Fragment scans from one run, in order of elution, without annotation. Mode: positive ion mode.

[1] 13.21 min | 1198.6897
1198.6921:100
1195.4984:2
708.1585:1
1196.1760:1
1193.4172:1
1182.2977:1
576.1102:1
1197.1251:1
1117.7294:1
1104.7021:1
1117.6802:1

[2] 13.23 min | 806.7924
806.7933:100
805.1228:5
775.0129:2
801.4155:2
797.1253:2
744.4938:2
785.3118:2
265.1406:2
804.6007:1
718.2585:1
524.4221:1
707.5480:1
709.4266:1
803.1990:1
758.4802:1
732.6606:1
804.7371:1
729.0476:1

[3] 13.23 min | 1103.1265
1103.1257:100
1098.1937:4
1101.2988:4
1100.5093:4
1097.5297:3
1099.4177:3
1097.8297:3
1101.3743:1
1013.7990:1
837.4680:1
1099.0043:1
1097.8979:1

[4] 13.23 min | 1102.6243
1102.6240:100
1099.2183:4
1100.5881:4
1100.2252:4
69.0481:3
1098.9686:3
1099.0397:2
1100.0048:2
1094.3337:2
980.6704:2
1093.1406:2
970.2150:2
1087.0140:1
967.3430:1
1100.9758:1
1032.0071:1
1096.3141:1

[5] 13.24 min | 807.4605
807.4617:100
805.6290:6
805.6936:4
805.7808:4
804.0743:4
802.7885:3
794.0546:3
800.1888:3
688.1954:3
799.4379:3
802.5977:3
707.6665:2
747.8654:2
779.1401:2
804.2153:2
169.1038:2
798.7508:2
780.5450:2
805.5366:2
714.5602:1
803.2207:1
802.7200:1

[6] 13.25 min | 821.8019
821.8036:100
820.1821:3
814.3297:3
687.2543:3
818.3538:3
498.4626:3
819.0671:3
817.5991:3
818.6389:3
816.9537:3
818.8775:3
721.1161:2
815.6418:2
814.5776:2
755.3726:2
337.1635:1
743.0240:1
87.0443:1
691.8588:1
819.9976:1
819.8797:1
714.4153:1

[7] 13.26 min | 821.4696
821.4694:100
819.2719:5
819.3790:5
819.1877:4
819.7476:4
815.0339:4
800.2416:4
810.0154:4
818.3974:4
810.8887:4
787.7213:4
817.8299:4
819.5931:4
816.8496:4
774.4338:3
67.0146:2
685.1761:2
787.4379:2
638.3446:2
817.0300:1
803.1428:1
758.4193:1

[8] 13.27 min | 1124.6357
1124.6389:100
1016.8376:4
1123.0419:4
860.0385:4
1016.6575:4
1122.5042:4
1090.0383:4
931.2278:3
1116.5554:2
1110.2261:2
1057.1095:1
964.5465:1
1016.9832:1
1122.8289:1
931.2805:1

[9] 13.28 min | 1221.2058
1221.2046:100
1219.6598:7
1214.6682:4
1206.6681:3
1197.6761:1
1216.4276:1
1218.7899:1
1214.7845:1
1215.2701:1
772.3447:1
1217.5773:1
1219.3619:1
1219.0459:1
1213.5079:1

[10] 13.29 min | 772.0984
772.0974:100
767.5393:4
768.3943:3
769.9501:3
741.9296:3
766.6852:3
763.7971:3
758.3171:3
762.9183:3
731.9678:3
759.0859:3
768.8876:3
681.9155:3
763.9548:3
254.1409:2
764.8702:2
645.0448:2
712.7015:1
755.7555:1
709.8489:1
133.0819:1
386.1928:1

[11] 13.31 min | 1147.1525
1147.1536:100
939.2803:4
1144.8292:3
1139.0380:3
1143.5464:2
1144.6851:1
1141.3911:1

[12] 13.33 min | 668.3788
668.3793:100
409.1636:88
282.2048:10
658.6075:2
666.8468:2
659.0704:2
663.3878:2
652.1591:2
410.1680:2
571.5585:1
637.5303:1
666.5090:1
663.7582:1
651.8557:1
555.5272:1
627.0229:1
614.7545:1

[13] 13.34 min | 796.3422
796.3409:100
410.1671:19
409.1633:18
781.1657:1
793.9144:1
789.7521:1
784.8281:1
792.1696:1
792.2835:1
791.2642:1
794.8111:1
691.1530:1
411.1768:1

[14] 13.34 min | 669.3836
669.3841:100
410.1665:72
409.1648:38
282.2039:8
657.6194:6
667.3821:5
634.7255:5
667.2508:5
636.7397:5
653.3658:4
625.3693:3
529.1471:2
283.2115:2
296.7572:2
634.8419:1
636.8260:1
411.1648:1
607.9523:1
666.3273:1
153.0923:1

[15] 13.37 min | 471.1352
425.1298:100
471.1364:60
185.0143:55
124.9905:34
245.0480:31
219.0341:26
305.0700:26
98.9761:22
351.0767:22
257.0456:9
263.0624:9
152.9866:8
73.0297:7
186.0171:7
291.0442:7
121.0631:6
167.9680:6
198.9907:6
61.0273:6
133.0831:5
273.0490:5
247.0338:5

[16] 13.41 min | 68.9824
69.0697:100

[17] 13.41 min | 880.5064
880.5056:100
878.9991:4
875.8363:3
877.4918:3
758.8323:3
878.2365:2
838.2191:1
776.4175:1
622.4897:1
181.0843:1
863.1340:1
858.8816:1
838.9116:1
874.8425:1
867.0912:1
877.8326:1

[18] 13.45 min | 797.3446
797.3396:100
410.1654:27
795.6583:23
788.3398:21
793.3958:20
788.2454:19
793.0013:19
791.0602:19
789.0696:18
782.7342:18
791.1301:18
793.9179:18
794.9978:18
790.4982:18
793.1072:17
794.0280:16
409.1625:10
774.0443:7
788.1235:5
766.3451:5
337.2063:5
410.3367:5

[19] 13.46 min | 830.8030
830.7994:100
825.5309:4
825.4441:4
827.8571:4
818.6300:4
813.4916:4
822.8474:4
822.2994:3
827.5301:3
697.5553:3
827.7884:2
828.5816:2
823.1442:2
828.5002:2
446.2606:2
433.2236:2
335.1996:1
444.2969:1
825.6418:1
826.9551:1
770.9310:1
798.9216:1

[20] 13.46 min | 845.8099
845.8116:100
828.8448:3
830.5624:3
834.8917:3
831.8958:3
814.0175:3
843.3723:2
740.6627:2
836.1893:1
535.3035:1
142.0923:1
827.6408:1
830.6722:1

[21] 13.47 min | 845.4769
845.4764:100
843.9287:5
842.7344:4
840.9339:3
811.7414:3
771.9773:3
843.7834:3
804.0489:3
806.0805:3
509.8858:2
843.5321:1
835.6218:1
735.9635:1
527.4069:1
788.0371:1
837.8075:1
839.1568:1
758.3926:1
772.0855:1
101.0582:1

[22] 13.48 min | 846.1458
846.1433:100
842.1882:3
843.8494:3
809.1812:3
843.2579:3
839.1414:3
839.5189:3
841.6771:3
843.6556:3
825.5852:3
844.1601:3
840.2076:3
844.5521:3
838.6975:3
652.7004:3
841.1521:2
776.5498:2
491.2416:2
822.5537:1
798.1332:1
806.4698:1
835.6470:1

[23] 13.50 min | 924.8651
924.8651:100
922.6746:3
860.2817:3
913.4379:3
922.9628:3
915.9966:3
906.2480:2
909.1403:2
861.1361:2
877.6225:2
922.5696:2
677.2361:2
922.2794:2
921.9689:1
409.1556:1
591.7786:1
922.4647:1
179.9282:1
917.1445:1
807.7361:1
892.3343:1
629.8200:1

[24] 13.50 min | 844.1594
844.1587:100
842.0048:5
840.8239:5
841.5588:4
842.0599:4
832.9976:4
840.5762:4
829.6845:4
842.3900:4
842.5720:3
827.6071:3
823.5306:3
838.2244:3
798.8906:3
600.6855:2
767.4459:2
67.0141:2
686.3566:1
802.6199:1
842.3188:1
484.2863:1

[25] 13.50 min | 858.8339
858.8351:100
856.7399:5
853.2491:4
839.3959:4
853.4882:4
645.7203:4
842.5126:4
856.6789:4
837.8018:4
607.0323:3
757.3242:3
831.4930:3
856.8639:2
820.1789:2
730.4152:2
849.8687:1
117.0894:1
857.0933:1
853.1392:1
333.3653:1
730.4641:1
731.7549:1

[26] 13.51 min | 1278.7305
1278.7318:100
1244.4625:5
737.1727:3
1276.9650:3
1273.4283:2
576.9495:2
609.3118:2
1266.5018:2
1273.2911:1
1244.5381:1
1272.9185:1
312.7716:1
1164.5944:1
1277.0503:1
1242.4667:1
1228.9194:1

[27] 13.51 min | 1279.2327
1279.2321:100
201.9411:2
1277.2239:2
225.9757:1
1269.8878:1
709.2205:1
1117.2369:1
999.5491:1
1273.7380:1
1256.9672:1
763.0588:1
1271.2946:1

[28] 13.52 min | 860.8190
860.8222:100
859.0659:4
854.1085:4
583.2004:4
857.2422:4
849.3204:4
858.8787:4
852.5361:4
851.7304:3
857.9825:3
826.3160:3
785.2787:3
772.5712:2
798.0803:2
858.1229:2
853.3364:2
98.0351:2
858.7670:2
786.7794:2
773.8270:2
722.4446:1
313.1774:1

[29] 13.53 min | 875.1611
875.1611:100
859.3954:2
873.4054:2
870.9556:2
828.6055:2
817.5270:2
872.1275:2
871.7114:2
309.8431:2
855.9476:2
871.8184:2
744.3224:1
427.7648:1
92.0190:1
845.7536:1
864.4276:1
670.3361:1
741.5074:1
855.5004:1
865.5222:1
818.4247:1

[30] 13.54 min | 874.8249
874.8265:100
857.7587:5
872.3149:5
869.4521:3
872.4219:3
869.2896:3
865.1639:3
872.5991:3
73.0265:2
871.6436:2
871.0076:2
854.7841:2
794.6655:2
844.7159:1
869.9175:1
871.2170:1
818.1066:1
802.4865:1
866.3138:1
321.1252:1
698.7075:1

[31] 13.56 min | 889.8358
889.8374:100
885.1639:3
873.4916:3
887.8146:3
884.9218:2
883.0998:2
867.7905:2
886.2995:2
829.7348:2
748.9924:2
887.9540:2
885.6263:2
841.9406:2
862.3701:2
885.3213:1
878.3498:1
854.5179:1
832.5563:1
842.1401:1
888.0478:1
873.5771:1
861.7457:1

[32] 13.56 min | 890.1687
890.1720:100
888.2806:6
888.6118:5
887.9824:4
887.4695:3
885.6844:3
886.0589:3
886.4684:3
887.8938:2
878.0858:2
887.1473:2
813.5969:1
878.1147:1
885.4865:1
879.5979:1
835.4270:1
832.1348:1

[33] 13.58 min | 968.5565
968.5566:100
966.0426:3
954.5061:3
802.9780:3
966.3905:2
965.8215:2
964.5175:2
940.2921:1
955.3293:1
956.9265:1
842.1790:1
818.5801:1
944.7870:1
901.9225:1
885.9111:1

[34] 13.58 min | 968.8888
968.8917:100
965.5649:4
965.7722:4
964.1096:4
958.3411:3
965.9739:3
834.3330:3
855.8281:3
954.2119:2
934.0682:2
930.1704:2
782.5244:2
948.8720:1
935.3044:1
963.9388:1
947.1818:1
792.2477:1
938.5681:1
953.1727:1
885.5578:1
309.1310:1
964.6807:1

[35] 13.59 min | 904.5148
904.5115:100
902.2834:2
903.0138:2
902.2239:2
898.3969:2
900.8722:2
900.3252:1
896.7866:1
791.6948:1
854.2195:1
902.4291:1
902.8134:1
861.7166:1
545.0548:1
902.8507:1

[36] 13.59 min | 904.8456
904.8475:100
899.5556:4
899.4178:3
903.1307:3
902.4586:3
901.2155:3
861.3425:3
898.2285:3
884.6987:1
104.9850:1
139.8259:1
769.3470:1
746.6763:1
900.7820:1

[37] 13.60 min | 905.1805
905.1834:100
900.5676:7
738.6132:6
784.9382:6
901.4247:6
853.9797:5
899.5613:4
855.9031:4
894.8901:2
201.1229:1

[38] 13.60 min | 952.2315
952.2328:100
938.7321:5
915.0001:5
948.8673:5
950.1304:5
950.4924:5
944.6418:5
950.6280:5
913.9088:3
89.0589:3
944.8524:3
888.2485:3
935.8839:2
850.7287:2
537.2743:2
950.3096:2
943.0166:1
945.1202:1
866.5469:1
931.5128:1
950.2316:1
943.9366:1

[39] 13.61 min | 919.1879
919.1863:100
916.1836:4
917.3387:2
915.0628:2
870.7803:2
456.4651:1
882.4879:1
769.4719:1
890.6827:1
915.1778:1
524.6006:1
904.6573:1

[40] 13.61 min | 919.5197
919.5209:100
916.4950:4
900.1560:3
909.2756:2
865.6166:2
889.8149:2
864.4285:2
906.4896:2
833.2396:1
917.8634:1
917.6853:1
903.8082:1
916.6022:1
833.7734:1
898.1763:1
726.4838:1
917.1986:1
725.6555:1
98.0666:1

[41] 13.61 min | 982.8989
982.8964:100
978.6524:4
981.1189:4
981.3318:4
978.5671:4
950.1230:4
978.2317:4
980.9953:4
926.9363:4
979.6099:4
976.5080:3
974.9660:3
950.6829:3
584.8253:2
961.5533:2
962.4736:1
896.7469:1
978.7111:1
830.5056:1
938.1790:1
977.7667:1

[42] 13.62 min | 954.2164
954.2169:100
951.7292:10
841.7139:7
952.6845:7
949.8859:7
945.3145:7
923.1352:6
919.0640:4
839.8724:4
89.0586:3
952.0806:3
908.7256:3
938.8502:2
946.3234:2
905.4078:2
949.4071:2
936.3778:2
951.8519:1
948.0795:1
950.0181:1
838.3217:1
921.6548:1

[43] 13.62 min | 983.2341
983.2324:100
975.7109:3
967.2228:2
920.4845:2
172.9809:2
918.9085:2
901.6472:2
960.7243:1
592.7845:1
968.2194:1
975.8260:1
921.4161:1
980.3021:1
968.8458:1

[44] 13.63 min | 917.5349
917.5351:100
907.1788:3
616.8332:3
885.2178:3
914.1072:3
912.6815:2
911.4925:2
916.0308:1
542.9061:1
913.6141:1
883.5161:1
501.1863:1
862.6638:1
914.6499:1
847.4797:1
657.3546:1
523.3271:1
838.1920:1
561.4642:1

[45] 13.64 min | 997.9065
997.9094:100
990.1788:3
994.1408:3
166.0939:3
993.4701:3
995.7184:3
979.4376:3
992.6005:3
961.4951:2
991.5960:1
963.5631:1
995.5749:1
177.1118:1
215.8115:1
992.8842:1
991.8447:1
992.5456:1
684.3954:1
850.5620:1
725.7297:1
965.8062:1

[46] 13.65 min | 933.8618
933.8636:100
929.7164:3
906.4360:3
932.0945:3
931.8681:3
927.2697:2
919.4641:2
931.6082:1
918.0593:1
931.7034:1
795.8752:1
891.3676:1
887.2307:1
929.1827:1
571.4650:1
824.9027:1
688.9616:1
876.5464:1
929.8460:1

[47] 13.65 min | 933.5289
933.5272:100
913.4205:3
927.5344:3
931.8085:3
930.9549:3
927.6973:3
910.4556:2
884.5759:2
928.3127:2
928.9982:2
901.7006:1
866.7103:1
925.3326:1
916.5870:1
896.4566:1
917.8321:1
324.6650:1
253.1072:1

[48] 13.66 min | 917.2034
917.1996:100
915.0227:4
874.0168:4
915.4644:4
914.5911:4
891.6360:4
826.9665:4
290.1565:3
608.5354:2
910.0117:2
915.5496:2
897.4150:2
843.9092:2
415.8589:2
210.1153:1
905.8704:1
893.6328:1
897.5156:1
513.7922:1

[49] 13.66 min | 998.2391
998.2393:100
254.1412:4
996.1304:4
996.2946:4
966.6363:4
965.6996:3
978.0556:2
984.4135:2
990.0317:2
996.6076:2
869.5475:1
994.9055:1
748.3554:1
988.5196:1
982.5569:1
982.0302:1
994.4850:1
488.8663:1
874.6681:1
986.6533:1

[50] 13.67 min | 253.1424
188.9202:100
84.9605:88
253.1431:56
144.9296:50
164.9429:48
216.9310:34
189.0780:29
174.9528:28
176.9629:28
217.9345:23
220.9989:21
88.9777:20
105.0022:18
235.1186:18
234.9475:14
218.0829:13
119.0873:13
194.9353:9
188.9709:5
235.9286:5

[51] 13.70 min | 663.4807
663.4819:100
73.0288:18
497.3867:14
83.0488:12
178.1156:11
187.1083:11
80.0525:10
560.9446:9
121.1011:9
603.4642:9
81.0688:9
125.0599:8
277.0910:8
249.0847:8
114.0608:8
295.8462:7
121.0643:7
325.1794:7
363.6864:7
89.0596:7
655.3517:7
486.0148:7

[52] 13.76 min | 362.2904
362.2913:100
282.2623:68
300.2702:13
57.0681:9
85.1010:9
256.2635:8
318.2791:6
344.2784:6
274.2724:4
275.2802:4
283.2604:4
114.0731:3
290.8901:3
318.3050:3
214.9154:3
312.9770:3
90.9760:3
268.8475:3
257.2721:2
88.0773:2
298.8839:2
195.0426:2

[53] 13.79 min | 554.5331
554.5334:100
494.7083:6
542.3167:5
548.3354:5
375.2201:4
535.5443:3
210.1173:2
281.2686:2
412.2558:2
457.8076:1
550.7361:1
500.8521:1
490.7927:1
347.9344:1
545.0499:1
279.9174:1

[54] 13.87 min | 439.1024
439.1029:100
339.1765:41
59.0487:33
371.1360:22
421.1441:12
394.2391:10
317.1442:8
407.2317:7
73.0300:6
207.0766:5
339.2769:1

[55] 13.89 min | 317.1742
256.2649:100
299.1613:42
261.1077:23
299.1045:19
299.2713:18
230.2468:14
268.8796:11
225.0521:10
102.0696:9
281.2614:8
222.8975:8
88.0719:7
300.0194:6
255.7915:5
150.1139:5
300.2813:4
299.2465:4
258.2987:2
268.9114:2
299.3126:2
275.0433:2
88.0916:1

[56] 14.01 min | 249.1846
249.1840:100
73.0274:48
100.9681:41
108.9947:36
140.1499:27
184.9611:25
135.0403:23
59.0480:18
196.9345:12
172.9837:11
218.9265:11
102.0656:6
216.9232:4
103.9357:3
109.0323:3

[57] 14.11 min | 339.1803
339.1805:100
144.0692:17
261.1729:12
293.1790:12
102.0697:12
288.9314:11
307.1745:11
151.0339:10
165.0528:9
274.8117:8
131.0685:7
323.9485:7
57.0686:7
275.0995:5
162.9609:5
303.2538:5
107.0834:5
123.0790:4
191.0781:4
174.9164:4
82.9409:4
154.9754:4

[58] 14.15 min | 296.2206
264.1938:100
121.0643:30
147.0552:24
210.8570:18
71.0467:18
178.9633:17
245.9958:16
245.9307:14
226.1208:14
215.2545:14
279.0536:13
149.0588:10
97.0632:9
245.9568:9
296.2163:9
232.0242:7
264.9362:7
136.9176:5
222.1250:5
250.9679:5
85.0243:5
232.9118:5

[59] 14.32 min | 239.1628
239.1607:100
81.0702:38
174.9289:27
168.9621:23
152.0040:11
158.9708:11
174.9542:9
73.0620:7
81.0870:6

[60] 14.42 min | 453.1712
453.1700:100
89.0612:32
124.0829:13
67.0158:10
73.0315:10
230.9588:9
318.7950:9
407.2269:7
430.7386:6
351.1642:5
177.1132:4
86.0958:4
261.0758:4
401.2737:4
275.0952:3
393.4022:3
181.9942:3
311.1635:3
386.6764:2
397.1608:2
381.0660:2
354.1126:2

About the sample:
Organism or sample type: Mus musculus
Instrument: 6545 Q-TOF LC/MS
Preparation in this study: BALF extracted with chloroform-methanol-water (1:3:1); LC-MS/MS on Agilent 6545 Q-TOF, Poroshell 120 SB-C18 column (2.1 x 100 mm, 2.7 um), positive electrospray.
Extract: chloroform-methanol-water (1:3:1)
Health: ARDS (acute respiratory distress syndrome)
Material: bronchoalveolar lavage fluid
Latitude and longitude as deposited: 40.00 N, 83.02 W
Treatment: IL-4 engineered extracellular vesicles
Dataset: Untargeted metabolomics of mice BALF (treatment of ARDS with EVs)
